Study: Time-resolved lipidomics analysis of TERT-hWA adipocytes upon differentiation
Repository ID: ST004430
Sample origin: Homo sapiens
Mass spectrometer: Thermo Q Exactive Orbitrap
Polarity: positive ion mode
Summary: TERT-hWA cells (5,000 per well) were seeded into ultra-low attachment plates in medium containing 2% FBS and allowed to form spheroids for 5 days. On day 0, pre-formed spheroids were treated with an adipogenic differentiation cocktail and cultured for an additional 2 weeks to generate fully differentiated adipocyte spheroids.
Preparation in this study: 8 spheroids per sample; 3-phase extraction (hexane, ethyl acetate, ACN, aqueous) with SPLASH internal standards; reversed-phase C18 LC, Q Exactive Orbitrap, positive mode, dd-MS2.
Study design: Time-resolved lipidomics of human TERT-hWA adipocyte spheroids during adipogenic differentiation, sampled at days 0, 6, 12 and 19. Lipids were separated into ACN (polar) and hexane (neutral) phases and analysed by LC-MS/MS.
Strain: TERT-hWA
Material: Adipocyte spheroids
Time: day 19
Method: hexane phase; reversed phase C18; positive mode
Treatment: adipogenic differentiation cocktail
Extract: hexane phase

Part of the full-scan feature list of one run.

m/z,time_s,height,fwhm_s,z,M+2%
557.4455,1208,5.5e4,16,-,-
268.1989,1208,5.1e4,24,-,-
293.1733,1208,4.5e4,24,-,-
875.7175,1211,1.6e5,16,-,-
1015.7129,1211,1.3e5,11,-,-
928.8265,1211,1.3e5,13,-,-
603.5339,1211,1.1e5,16,-,-
441.7885,1211,9.5e4,786,-,-
261.1311,1211,8.8e4,518,-,-
256.8505,1213,1.0e5,48,-,-
628.4987,1213,7.7e4,30,-,-
265.1800,1213,6.9e4,347,-,-
912.8025,1216,8.3e4,38,-,-
319.2839,1216,6.8e4,22,-,-
594.6016,1216,6.7e4,24,-,-
291.2532,1219,2.0e5,1079,-,-
1047.6565,1219,1.9e5,24,1,53
399.3082,1219,1.2e5,62,-,-
359.2404,1219,9.8e4,56,-,-
296.2072,1219,8.7e4,802,-,-
368.4250,1219,8.2e4,56,-,-
563.3692,1219,7.1e4,30,-,-
381.3400,1219,6.8e4,38,-,-
368.2640,1219,6.7e4,35,-,-
362.7587,1219,5.5e4,24,-,-
952.8133,1221,2.8e5,13,1,-
293.1968,1221,1.8e5,791,-,-
951.8236,1221,1.6e5,13,-,-
848.0635,1221,1.2e5,16,-,-
853.8096,1221,1.2e5,13,-,-
1115.6457,1221,1.0e5,16,-,-
274.1645,1221,6.1e4,24,-,-
979.6657,1224,2.5e5,13,1,44
1125.6701,1224,2.1e5,19,1,-
269.2102,1224,1.6e5,880,-,-
351.5772,1224,1.2e5,11,-,-
326.2541,1224,8.8e4,1141,-,-
260.1936,1224,8.4e4,73,-,-
873.7034,1224,8.0e4,13,-,-
355.2886,1224,7.1e4,70,-,-
857.8278,1227,1.9e5,13,-,-
255.1958,1227,1.0e5,942,-,-
562.3664,1229,1.8e5,950,-,-
836.6819,1229,1.1e5,16,-,-
285.2980,1229,8.8e4,75,-,-
271.1522,1229,8.1e4,43,-,-
300.2900,1232,1.6e5,1326,-,-
1021.6408,1232,1.4e5,19,-,-
352.3061,1232,1.0e5,998,-,-
1089.6322,1232,9.0e4,13,-,-
384.3471,1232,7.4e4,30,-,-
1099.6608,1235,2.0e5,19,1,-
822.5829,1235,1.9e5,11,-,-
953.6546,1235,1.5e5,19,-,-
954.6595,1235,1.5e5,13,-,-
253.2164,1235,1.0e5,939,-,-
760.2215,1235,9.6e4,727,-,-
713.5600,1235,9.1e4,13,-,-
893.7945,1235,8.4e4,11,-,-
377.3267,1235,7.4e4,767,-,-
299.2579,1235,6.5e4,51,-,-
460.3060,1235,6.0e4,73,-,-
332.3308,1235,5.5e4,27,-,-
827.6281,1237,1.4e5,27,-,-
690.6173,1237,9.9e4,11,-,-
378.2490,1240,2.9e5,888,-,-
393.2885,1240,1.4e5,215,-,-
585.5286,1240,1.2e5,40,-,-
333.3000,1240,1.1e5,864,-,-
961.8036,1240,9.0e4,16,-,-
284.2219,1240,7.2e4,24,-,-
328.2480,1240,6.3e4,22,-,-
304.2998,1240,5.7e4,24,-,-
300.2533,1240,5.1e4,11,-,-
364.3424,1243,2.1e5,1259,-,-
310.2228,1243,1.2e5,1141,-,-
859.6513,1243,1.1e5,11,-,-
369.3512,1243,8.2e4,11,-,-
953.8333,1243,6.5e4,29,-,-
288.1804,1243,5.0e4,13,-,-
610.5405,1245,1.1e5,48,-,-
893.7590,1245,9.9e4,29,1,-
462.1467,1245,6.7e4,43,-,-
584.5248,1248,2.1e5,67,-,-
658.5107,1248,1.1e5,786,-,-
694.8330,1248,8.0e4,319,-,-
646.4599,1248,6.7e4,129,-,-
557.4456,1248,5.2e4,27,-,-
931.7720,1251,3.0e5,19,1,-
883.7150,1251,2.5e5,16,1,-
811.7164,1251,1.1e5,13,-,-
947.7467,1251,9.6e4,11,-,-
431.9173,1251,7.3e4,35,-,-
363.9296,1251,6.7e4,51,-,-
448.3502,1251,5.8e4,24,-,-
301.1617,1251,5.2e4,16,-,-
274.2011,1251,5.1e4,16,-,-
264.9282,1254,6.0e4,35,-,-
262.1649,1254,5.1e4,27,-,-
851.7115,1256,2.8e5,35,-,-
841.6680,1256,2.4e5,30,1,-
815.7101,1256,2.0e5,30,-,-
702.8643,1256,2.0e5,316,-,-
780.7442,1256,1.0e5,13,-,-
559.5171,1256,8.7e4,27,-,-
422.3264,1256,7.0e4,29,-,-
408.9165,1256,6.7e4,38,-,-
709.8253,1256,6.1e4,24,-,-
331.2225,1256,6.0e4,30,-,-
293.1732,1256,5.4e4,19,-,-
393.2977,1259,1.4e5,32,-,-
641.8380,1259,8.9e4,38,-,-
256.8504,1259,8.4e4,48,-,-
750.7934,1259,8.2e4,35,-,-
828.8092,1259,8.2e4,43,-,-
332.2793,1259,7.6e4,54,-,-
384.2075,1259,6.6e4,16,-,-
400.8274,1259,6.1e4,19,-,-
762.8207,1259,5.6e4,13,-,-
505.8630,1262,1.0e5,32,-,-
348.9901,1262,7.2e4,19,-,-
708.5118,1262,6.9e4,27,-,-
299.1465,1262,6.6e4,21,-,-
684.8032,1262,6.5e4,24,-,-
818.7814,1262,5.7e4,35,-,-
274.1644,1262,5.6e4,29,-,-
499.9048,1262,5.4e4,21,-,-
857.6994,1264,2.3e5,19,1,-
692.8357,1264,2.0e5,337,-,-
255.0585,1264,1.5e5,24,-,-
553.4596,1264,1.3e5,24,-,-
815.6533,1264,7.9e4,21,-,-
425.2146,1264,7.2e4,24,-,-
577.5389,1264,7.1e4,19,-,-
267.1582,1264,6.7e4,51,-,-
378.9003,1264,6.3e4,32,-,-
638.6563,1264,6.1e4,19,-,-
276.8783,1264,5.7e4,30,-,-
569.4331,1267,1.9e5,24,-,-
429.2402,1267,1.6e5,30,1,-
374.0629,1267,9.2e4,40,-,-
587.5486,1267,9.1e4,32,-,-
274.8812,1267,9.1e4,46,-,-
685.4358,1267,8.6e4,24,-,-
351.0992,1267,8.2e4,24,-,-
616.8156,1267,7.1e4,46,-,-
567.3213,1267,6.9e4,21,-,-
269.1361,1267,6.2e4,38,-,-
325.2203,1267,6.2e4,21,-,-
358.2013,1270,1.8e5,332,-,-
986.9113,1270,1.3e5,14,1,-
933.7855,1270,1.2e5,32,-,-
317.1148,1270,9.5e4,21,-,-
838.8389,1270,8.2e4,300,-,-
358.2504,1270,7.8e4,32,-,-
975.7597,1270,7.6e4,14,-,-
350.9870,1270,6.3e4,22,-,-
479.3927,1270,6.2e4,48,-,-
450.3579,1270,5.5e4,21,-,-
310.9129,1270,5.2e4,19,-,-
368.2918,1270,5.1e4,19,-,-
914.8174,1272,1.1e5,38,1,-
752.7908,1272,6.0e4,38,-,-
719.8543,1272,5.9e4,24,-,-
944.8644,1272,5.8e4,16,-,-
420.9682,1275,6.3e4,19,-,-
328.2480,1275,6.0e4,22,-,-
288.1802,1275,5.8e4,16,-,-
541.4505,1275,5.5e4,30,-,-
332.3310,1275,5.2e4,14,-,-
313.2739,1278,1.8e5,799,-,-
917.8322,1278,1.7e5,35,-,-
980.8441,1278,9.1e4,11,1,-
283.1903,1278,8.0e4,788,-,-
446.8882,1278,7.3e4,300,-,-
359.2404,1278,7.1e4,38,-,-
406.2799,1278,6.8e4,32,-,-
271.1524,1278,6.5e4,16,-,-
258.1699,1278,6.1e4,16,-,-
959.8826,1278,6.0e4,16,-,-
285.2980,1278,5.6e4,38,-,-
422.2901,1278,5.6e4,27,-,-
1017.7328,1280,2.5e5,16,1,-
992.8862,1280,2.5e5,16,1,-
859.7751,1280,2.2e5,16,1,-
1085.7194,1280,2.0e5,19,1,-
966.7345,1280,1.7e5,16,1,-
877.1158,1280,1.3e5,13,-,-
1007.7056,1280,1.2e5,11,1,-
1153.7039,1280,1.2e5,16,-,-
560.4231,1280,9.5e4,207,-,-
1015.8524,1280,8.8e4,11,-,-
283.2263,1280,7.8e4,726,-,-
355.2884,1280,6.7e4,11,-,-
379.2513,1280,5.8e4,27,-,-
702.5368,1280,4.8e4,16,-,-
876.5117,1283,1.3e5,13,-,-
286.2378,1283,1.2e5,387,-,-
306.2427,1283,1.1e5,396,-,-
1075.6860,1283,1.1e5,13,1,-
